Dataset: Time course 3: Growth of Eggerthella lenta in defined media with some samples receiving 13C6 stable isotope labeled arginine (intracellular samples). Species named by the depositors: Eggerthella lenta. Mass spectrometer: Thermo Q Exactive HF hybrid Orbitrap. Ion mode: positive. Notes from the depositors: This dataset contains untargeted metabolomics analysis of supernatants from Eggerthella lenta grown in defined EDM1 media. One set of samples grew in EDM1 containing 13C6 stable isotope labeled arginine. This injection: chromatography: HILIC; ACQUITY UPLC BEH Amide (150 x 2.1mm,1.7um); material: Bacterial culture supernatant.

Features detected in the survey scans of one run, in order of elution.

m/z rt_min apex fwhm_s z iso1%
214.0501 9.65 7.8e4 3 - -
185.9888 9.65 4.8e4 6 - -
163.0537 9.66 1.6e5 4 - -
175.1120 9.66 1.2e5 3 - -
235.1294 9.66 7.5e4 3 - -
70.5133 9.66 7.1e4 3 - -
175.1314 9.66 6.4e4 8 - -
175.1612 9.66 4.8e4 4 - -
196.1510 9.66 4.8e4 9 - -
70.5145 9.66 4.5e4 3 - -
175.0767 9.66 4.4e4 5 - -
198.1769 9.67 2.3e5 13 - -
157.0744 9.67 1.4e5 7 - -
158.0926 9.67 7.7e4 6 - -
98.9615 9.67 7.4e4 11 - -
177.1230 9.67 5.5e4 6 - -
184.9857 9.68 5.7e5 16 - -
140.9959 9.68 1.6e5 15 - -
175.1102 9.68 1.6e5 7 - -
111.0554 9.68 1.5e5 17 - -
158.0242 9.68 1.3e5 4 - -
106.0501 9.68 1.2e5 6 - -
145.9547 9.68 9.6e4 9 - -
286.9940 9.68 8.3e4 7 - -
214.1295 9.68 7.8e4 5 - -
119.0856 9.68 6.8e4 4 - -
60.0558 9.68 6.4e4 28 - -
112.0870 9.68 6.1e4 10 - -
127.0980 9.68 5.9e4 7 - -
142.9915 9.68 5.7e4 10 - -
181.1390 9.68 5.5e4 8 - -
159.0267 9.68 5.4e4 7 - -
384.9711 9.68 4.7e4 7 - -
214.0331 9.69 3.6e5 32 1 12
139.9881 9.69 1.9e5 9 - -
86.0602 9.69 1.7e5 40 - -
196.1803 9.69 1.7e5 17 - -
214.9774 9.70 1.2e5 7 - -
267.1569 9.70 8.8e4 3 - -
175.1262 9.70 8.5e4 6 - -
198.1959 9.70 6.7e4 6 - -
218.1536 9.70 6.3e4 21 - -
130.1592 9.70 5.1e4 17 - -
214.1090 9.71 4.4e5 12 - -
231.1303 9.71 6.6e4 5 - -
200.1642 9.71 4.6e4 4 - -
90.0551 9.72 5.6e5 7 - -
214.0671 9.72 2.5e5 9 - -
106.0864 9.72 9.6e4 31 - -
284.9937 9.72 8.3e4 10 - -
196.1868 9.72 7.0e4 9 - -
118.0886 9.72 6.9e4 17 - -
182.1906 9.72 5.8e4 9 - -
198.0848 9.72 4.3e4 13 - -
373.0148 9.72 4.3e4 6 - -
359.0581 9.73 1.8e5 3 - -
100.1122 9.73 1.6e5 15 - -
236.9569 9.73 6.7e4 14 - -
119.0856 9.73 5.9e4 3 - -
192.1020 9.73 5.4e4 6 - -
382.9709 9.73 5.3e4 11 - -
139.0504 9.73 5.2e4 14 - -
159.0266 9.74 4.7e4 8 - -
214.0289 9.75 2.1e5 8 - -
119.0856 9.77 4.9e4 7 - -
255.0466 9.78 1.3e5 4 - -
106.0499 9.78 9.0e4 4 - -
197.1679 9.78 8.8e4 15 - -
216.0733 9.78 4.6e4 4 - -
158.0194 9.79 6.5e4 9 - -
161.9699 9.79 5.6e4 24 - -
293.9078 9.79 5.2e4 11 - -
200.0741 9.79 4.7e4 10 - -
77.0389 9.80 8.0e5 8 - -
214.1227 9.80 8.6e4 7 - -
234.9564 9.80 6.2e4 11 - -
220.1705 9.80 5.0e4 58 - -
214.0464 9.80 4.5e4 6 - -
87.0918 9.81 3.2e5 6 1 6
215.1036 9.81 1.2e5 10 - -
132.1053 9.81 1.1e5 7 - -
214.1373 9.81 6.3e4 4 - -
215.0357 9.81 4.5e4 3 - -
95.0493 9.82 4.1e5 25 - -
291.9070 9.82 1.0e5 11 - -
233.1219 9.82 7.0e4 18 - -
214.2036 9.82 6.1e4 8 - -
118.0673 9.82 5.6e4 10 - -
60.0446 9.83 3.9e5 11 - -
214.1474 9.83 3.7e5 27 - -
193.9299 9.83 9.1e4 12 - -
196.2205 9.83 7.4e4 31 - -
133.0319 9.83 5.9e4 29 - -
132.1080 9.83 4.7e4 9 - -
198.1769 9.85 2.3e5 8 - -
142.9482 9.85 1.1e5 7 - -
389.0688 9.85 8.3e4 3 - -
348.8580 9.85 6.5e4 10 - -
78.0423 9.85 5.9e4 9 - -
196.1519 9.87 6.5e4 19 - -
157.0837 9.87 4.4e4 15 - -
290.1464 9.88 1.0e5 3 - -
196.1839 9.88 8.5e4 19 - -
90.0551 9.89 5.9e5 3 - -
70.0653 9.90 6.9e5 4 - -
481.0557 9.90 5.3e5 3 - -
147.1131 9.90 4.4e5 3 - -
104.0707 9.90 1.8e5 29 - -
157.0742 9.90 1.1e5 3 - -
245.0230 9.90 1.1e5 3 - -
294.9507 9.90 1.0e5 3 - -
483.0513 9.90 1.0e5 3 - -
503.0377 9.90 1.0e5 3 - -
265.0086 9.90 9.6e4 3 - -
380.0949 9.90 6.8e4 3 - -
534.9748 9.90 6.3e4 3 - -
181.1390 9.90 6.1e4 3 - -
214.2113 9.90 5.0e4 8 - -
60.2568 9.91 6.7e5 3 - -
60.2578 9.91 4.6e5 3 - -
120.1035 9.91 3.6e5 20 - -
157.0611 9.91 3.1e5 8 - -
88.0758 9.91 2.5e5 43 - -
151.9836 9.91 2.0e5 3 - -
282.0579 9.91 2.0e5 4 - -
136.0620 9.91 1.8e5 106 - -
120.0117 9.91 1.6e5 3 - -
84.0809 9.91 1.5e5 67 - -
122.0272 9.91 1.3e5 3 - -
130.0977 9.91 9.3e4 4 - -
152.9921 9.91 9.3e4 3 - -
122.0813 9.91 8.6e4 5 - -
195.1228 9.91 4.7e4 11 - -
150.1278 9.91 4.3e4 18 - -
196.1592 9.92 2.1e5 31 - -
224.0597 9.92 1.8e5 9 - -
86.0601 9.92 1.8e5 14 - -
214.1192 9.92 1.1e5 23 - -
214.9776 9.92 1.1e5 8 - -
217.0980 9.92 8.1e4 20 - -
431.0432 9.92 5.8e4 8 - -
77.0389 9.93 8.1e5 8 - -
354.0427 9.93 2.0e5 5 - -
213.2074 9.93 1.2e5 8 - -
214.1259 9.93 9.4e4 6 - -
214.0521 9.93 8.5e4 17 - -
119.0856 9.93 6.9e4 6 - -
177.0870 9.93 4.6e4 23 - -
469.1179 9.95 9.9e4 2 - -
87.0918 9.96 2.5e5 14 - -
198.1769 9.96 2.2e5 5 - -
213.9746 9.96 6.2e4 31 - -
133.0280 9.96 5.7e4 3 - -
214.0399 9.96 5.4e4 4 - -
196.1616 9.97 2.3e5 9 - -
159.0268 9.97 5.6e4 28 - -
214.0355 9.99 2.2e5 7 - -
106.0500 10.00 8.0e4 7 - -
60.0446 10.02 3.6e5 2 - -
216.0811 10.02 1.4e5 6 - -
440.1275 10.02 1.2e5 4 - -
215.0778 10.02 9.1e4 15 - -
142.9388 10.02 5.3e4 8 - -
198.1769 10.02 2.2e5 3 - -
214.0476 10.02 7.3e4 10 - -
70.0653 10.04 3.3e5 12 - -
88.0758 10.04 2.2e5 6 - -
132.1045 10.04 7.9e4 10 - -
228.2320 10.04 5.4e4 29 - -
90.0551 10.05 5.6e5 12 - -
60.0446 10.05 4.3e5 5 - -
114.0915 10.05 4.0e5 14 - -
86.0602 10.05 2.0e5 9 - -
196.1782 10.05 1.9e5 3 - -
61.0399 10.05 1.8e5 40 - -
151.0355 10.05 1.7e5 29 - -
196.1803 10.05 1.7e5 11 - -
197.1682 10.05 1.1e5 27 - -
196.1555 10.05 8.9e4 11 - -
198.1959 10.05 8.1e4 6 - -
181.9881 10.05 5.1e4 15 - -
148.1122 10.05 4.4e4 39 - -
119.0856 10.07 7.0e4 5 - -
200.0743 10.07 6.3e4 39 - -
334.9983 10.08 8.4e4 6 - -
195.1228 10.09 4.7e4 13 - -
106.0499 10.10 8.2e4 3 - -
198.1770 10.11 2.4e5 10 - -
78.0422 10.11 6.1e4 5 - -
158.0191 10.11 5.7e4 12 - -
158.0236 10.12 1.7e5 11 - -
140.9618 10.12 8.1e4 37 - -
198.1956 10.13 4.7e4 4 - -
110.0088 10.15 1.2e5 31 - -
119.0855 10.15 7.5e4 7 - -
494.8126 10.17 1.7e5 26 1 17
215.0807 10.17 1.0e5 8 - -
106.0499 10.17 7.8e4 3 - -
291.9071 10.17 7.1e4 28 - -
470.8129 10.17 5.2e4 3 - -
